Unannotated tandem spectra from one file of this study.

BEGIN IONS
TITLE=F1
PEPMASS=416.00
73.000 100
103.000 36
217.000 18
147.000 17
74.000 8
89.000 8
75.000 6
307.000 6
117.000 5
133.000 5
218.000 4
129.000 4
104.000 3
114.000 3
END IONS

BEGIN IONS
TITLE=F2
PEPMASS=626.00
73.000 100
147.000 25
103.000 16
205.000 14
160.000 11
319.000 10
129.000 9
74.000 8
117.000 8
89.000 7
133.000 7
75.000 6
157.000 6
217.000 5
148.000 4
320.000 3
END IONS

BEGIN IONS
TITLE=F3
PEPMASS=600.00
73.000 100
147.000 25
205.000 15
160.000 13
319.000 11
103.000 10
129.000 9
74.000 8
117.000 8
217.000 7
157.000 6
75.000 6
133.000 5
89.000 5
148.000 4
320.000 4
END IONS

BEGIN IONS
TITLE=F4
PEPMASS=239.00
75.000 100
145.000 88
115.000 83
73.000 56
143.000 35
101.000 20
187.000 14
146.000 10
116.000 9
117.000 9
76.000 7
77.000 7
74.000 7
157.000 6
159.000 6
103.000 6
113.000 6
72.000 5
144.000 5
99.000 4
130.000 4
85.000 4
147.000 4
END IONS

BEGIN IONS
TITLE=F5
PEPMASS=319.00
71.000 100
85.000 71
99.000 25
70.000 17
113.000 16
83.000 13
84.000 10
97.000 10
127.000 10
98.000 8
141.000 6
112.000 6
72.000 6
111.000 5
86.000 5
82.000 5
126.000 4
155.000 4
140.000 3
169.000 3
END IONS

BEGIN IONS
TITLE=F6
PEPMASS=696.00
73.000 100
147.000 25
103.000 16
205.000 14
319.000 11
160.000 10
129.000 9
74.000 8
117.000 8
133.000 7
75.000 6
89.000 6
217.000 6
157.000 5
148.000 4
320.000 4
END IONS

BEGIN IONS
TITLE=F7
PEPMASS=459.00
73.000 100
147.000 25
103.000 16
205.000 15
319.000 11
217.000 9
129.000 9
74.000 8
117.000 7
160.000 7
89.000 6
75.000 6
157.000 6
133.000 6
148.000 4
320.000 3
END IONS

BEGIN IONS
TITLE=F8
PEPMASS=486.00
73.000 100
156.000 46
174.000 37
100.000 14
128.000 14
86.000 13
147.000 11
74.000 11
75.000 9
230.000 8
317.000 8
175.000 7
157.000 7
115.000 6
130.000 6
88.000 5
102.000 4
114.000 4
131.000 4
133.000 3
200.000 3
112.000 3
154.000 3
176.000 3
END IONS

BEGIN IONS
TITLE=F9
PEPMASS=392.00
73.000 100
338.000 37
75.000 32
308.000 29
323.000 28
249.000 27
293.000 21
219.000 15
89.000 14
309.000 12
339.000 12
324.000 11
147.000 11
191.000 11
117.000 10
74.000 10
145.000 10
175.000 9
294.000 9
179.000 9
139.000 8
279.000 8
154.000 7
250.000 7
77.000 6
115.000 6
190.000 6
160.000 6
218.000 6
192.000 6
203.000 6
88.000 5
102.000 5
161.000 5
340.000 4
310.000 4
END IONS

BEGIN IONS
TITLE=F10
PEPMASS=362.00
71.000 100
85.000 72
99.000 27
113.000 17
70.000 17
83.000 17
97.000 13
127.000 11
84.000 10
141.000 8
98.000 7
111.000 7
72.000 6
155.000 6
112.000 5
82.000 5
86.000 5
126.000 4
169.000 4
96.000 3
140.000 3
125.000 3
END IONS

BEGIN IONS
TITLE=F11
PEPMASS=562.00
73.000 100
128.000 49
218.000 46
100.000 17
147.000 17
75.000 14
219.000 12
278.000 11
74.000 10
160.000 9
245.000 8
129.000 8
148.000 5
130.000 5
202.000 5
292.000 5
291.000 5
220.000 5
114.000 4
132.000 4
133.000 4
88.000 3
279.000 3
END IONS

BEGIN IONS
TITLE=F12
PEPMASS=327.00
73.000 100
174.000 58
75.000 43
116.000 38
132.000 36
100.000 17
147.000 16
74.000 11
84.000 11
117.000 10
133.000 9
218.000 8
175.000 7
216.000 6
144.000 5
72.000 4
102.000 4
77.000 4
114.000 3
76.000 3
103.000 3
131.000 3
END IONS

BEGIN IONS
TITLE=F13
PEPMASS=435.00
117.000 100
75.000 92
129.000 48
132.000 46
145.000 26
88.000 14
71.000 14
369.000 12
83.000 12
131.000 10
118.000 9
85.000 8
97.000 8
76.000 7
130.000 6
370.000 6
81.000 6
95.000 6
116.000 5
98.000 5
274.000 5
146.000 5
111.000 4
99.000 4
105.000 4
143.000 4
201.000 3
173.000 3
84.000 3
185.000 3
END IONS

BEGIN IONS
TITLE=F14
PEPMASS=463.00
117.000 100
75.000 79
132.000 39
145.000 30
129.000 29
71.000 19
83.000 12
85.000 10
397.000 9
118.000 9
97.000 9
76.000 9
131.000 7
95.000 7
70.000 6
98.000 6
81.000 6
146.000 5
201.000 5
84.000 5
398.000 4
185.000 4
82.000 4
171.000 4
130.000 3
289.000 3
125.000 3
END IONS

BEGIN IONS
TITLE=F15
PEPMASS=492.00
73.000 100
75.000 83
117.000 78
129.000 37
132.000 32
145.000 23
77.000 11
133.000 11
74.000 10
131.000 10
83.000 9
118.000 7
76.000 7
425.000 6
130.000 5
97.000 5
201.000 5
116.000 5
72.000 4
98.000 4
143.000 4
426.000 4
95.000 3
146.000 3
119.000 3
END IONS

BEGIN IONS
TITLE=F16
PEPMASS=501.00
71.000 100
85.000 72
99.000 29
83.000 26
97.000 23
113.000 19
70.000 18
127.000 13
111.000 12
84.000 11
141.000 10
82.000 8
98.000 8
155.000 7
125.000 6
72.000 6
112.000 6
96.000 6
169.000 5
86.000 5
81.000 4
126.000 4
183.000 4
140.000 3
197.000 3
END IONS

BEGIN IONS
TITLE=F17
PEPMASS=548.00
117.000 100
75.000 50
129.000 33
73.000 25
132.000 22
145.000 20
133.000 7
118.000 6
76.000 4
95.000 4
201.000 4
79.000 3
481.000 3
END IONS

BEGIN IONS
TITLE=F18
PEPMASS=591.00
117.000 100
73.000 90
75.000 81
129.000 48
132.000 46
145.000 36
71.000 24
133.000 20
83.000 17
97.000 12
131.000 11
85.000 10
81.000 10
118.000 10
74.000 9
95.000 9
201.000 8
98.000 7
70.000 6
77.000 6
130.000 6
76.000 6
111.000 5
523.000 5
524.000 5
146.000 5
116.000 5
185.000 4
119.000 4
143.000 4
72.000 4
84.000 4
109.000 4
539.000 4
134.000 3
99.000 3
END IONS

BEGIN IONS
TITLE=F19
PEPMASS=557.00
71.000 100
85.000 72
99.000 29
83.000 28
97.000 26
113.000 19
70.000 18
111.000 13
127.000 13
84.000 11
141.000 10
82.000 8
98.000 8
155.000 7
125.000 7
96.000 6
112.000 6
72.000 6
169.000 5
86.000 5
81.000 5
126.000 4
183.000 4
140.000 4
139.000 4
197.000 3
110.000 3
END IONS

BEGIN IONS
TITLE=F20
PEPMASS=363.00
74.000 100
87.000 61
75.000 26
143.000 11
83.000 9
71.000 8
101.000 7
97.000 7
88.000 5
129.000 5
85.000 4
73.000 3
81.000 3
312.000 3
84.000 3
END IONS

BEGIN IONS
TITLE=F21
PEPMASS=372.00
73.000 100
202.000 78
75.000 14
203.000 14
319.000 10
74.000 10
129.000 6
102.000 4
200.000 4
130.000 4
147.000 4
186.000 4
204.000 4
145.000 4
320.000 3
END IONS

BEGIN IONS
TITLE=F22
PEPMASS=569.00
73.000 100
117.000 79
75.000 29
147.000 26
129.000 11
74.000 9
88.000 9
219.000 9
118.000 8
191.000 8
218.000 6
119.000 6
133.000 5
87.000 5
101.000 4
148.000 4
102.000 4
131.000 4
72.000 3
145.000 3
END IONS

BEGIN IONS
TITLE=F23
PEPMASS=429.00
73.000 100
204.000 32
133.000 25
147.000 21
75.000 9
89.000 9
217.000 9
74.000 9
129.000 8
103.000 7
205.000 7
117.000 7
131.000 5
101.000 4
146.000 4
116.000 4
148.000 3
206.000 3
END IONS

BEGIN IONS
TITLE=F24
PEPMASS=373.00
73.000 100
220.000 27
218.000 24
100.000 22
147.000 10
74.000 8
132.000 7
116.000 6
221.000 5
219.000 5
133.000 4
148.000 3
END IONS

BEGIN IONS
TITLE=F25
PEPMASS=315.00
73.000 100
218.000 41
162.000 31
100.000 28
147.000 19
75.000 16
74.000 10
219.000 8
163.000 5
130.000 4
101.000 4
220.000 4
148.000 3
146.000 3
115.000 3
132.000 3
133.000 3
236.000 3
END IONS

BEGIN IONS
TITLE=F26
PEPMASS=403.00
73.000 100
128.000 38
234.000 19
75.000 14
100.000 10
119.000 10
147.000 10
74.000 9
129.000 6
235.000 4
219.000 4
114.000 3
130.000 3
END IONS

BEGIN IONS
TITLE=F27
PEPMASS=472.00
73.000 100
142.000 52
174.000 17
75.000 13
74.000 12
86.000 10
147.000 9
100.000 9
143.000 7
130.000 4
77.000 4
102.000 4
128.000 3
175.000 3
200.000 3
END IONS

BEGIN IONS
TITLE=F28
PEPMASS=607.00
73.000 100
103.000 11
74.000 9
75.000 9
192.000 8
147.000 8
236.000 7
322.000 7
245.000 6
217.000 5
129.000 4
230.000 4
334.000 3
465.000 3
133.000 3
END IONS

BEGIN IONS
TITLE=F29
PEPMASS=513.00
73.000 100
147.000 14
255.000 11
345.000 10
74.000 8
75.000 8
219.000 8
307.000 6
191.000 6
239.000 4
346.000 4
133.000 3
324.000 3
END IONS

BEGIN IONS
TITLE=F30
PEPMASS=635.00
73.000 100
147.000 16
255.000 14
345.000 13
219.000 9
307.000 9
75.000 9
74.000 8
191.000 7
346.000 6
239.000 5
256.000 4
324.000 4
133.000 4
END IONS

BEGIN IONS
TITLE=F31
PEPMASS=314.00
147.000 100
73.000 92
75.000 82
158.000 20
129.000 19
261.000 19
148.000 16
97.000 14
149.000 13
116.000 13
72.000 11
74.000 11
130.000 7
186.000 7
133.000 7
85.000 6
117.000 6
77.000 6
204.000 6
159.000 6
76.000 6
101.000 6
233.000 5
203.000 5
262.000 4
131.000 4
187.000 3
END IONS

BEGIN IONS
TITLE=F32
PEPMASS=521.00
73.000 100
307.000 19
147.000 14
219.000 9
74.000 8
345.000 8
75.000 8
255.000 8
191.000 7
308.000 5
346.000 3
END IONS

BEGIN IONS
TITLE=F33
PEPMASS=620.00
73.000 100
307.000 23
147.000 14
75.000 10
345.000 9
74.000 8
255.000 8
219.000 8
308.000 7
85.000 7
191.000 6
346.000 3
83.000 3
133.000 3
END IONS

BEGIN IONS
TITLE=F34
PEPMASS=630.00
73.000 100
307.000 21
147.000 11
255.000 11
219.000 9
75.000 9
74.000 8
308.000 6
324.000 5
191.000 5
193.000 3
133.000 3
END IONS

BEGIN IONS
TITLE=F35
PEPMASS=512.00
73.000 100
219.000 13
307.000 13
191.000 10
75.000 9
74.000 8
147.000 7
324.000 6
129.000 4
308.000 4
133.000 3
END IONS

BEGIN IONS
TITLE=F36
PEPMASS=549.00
73.000 100
75.000 16
219.000 12
307.000 10
74.000 8
166.000 7
191.000 7
280.000 5
324.000 4
151.000 3
129.000 3
308.000 3
END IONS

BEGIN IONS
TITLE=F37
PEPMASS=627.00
73.000 100
75.000 16
307.000 13
219.000 10
74.000 8
191.000 7
147.000 6
256.000 5
166.000 4
308.000 4
324.000 4
151.000 3
167.000 3
133.000 3
END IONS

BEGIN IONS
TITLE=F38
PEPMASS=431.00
73.000 100
147.000 14
307.000 10
75.000 8
219.000 8
191.000 7
74.000 7
204.000 5
255.000 4
END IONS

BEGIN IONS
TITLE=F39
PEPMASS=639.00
73.000 100
307.000 100
345.000 66
308.000 28
346.000 25
147.000 16
191.000 16
74.000 12
239.000 10
309.000 10
347.000 10
447.000 9
103.000 6
129.000 5
448.000 5
397.000 5
183.000 4
313.000 4
219.000 4
93.000 3
192.000 3
END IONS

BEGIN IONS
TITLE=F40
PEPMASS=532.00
73.000 100
103.000 11
147.000 11
324.000 11
75.000 9
74.000 9
245.000 8
280.000 8
230.000 4
217.000 4
129.000 3
325.000 3
END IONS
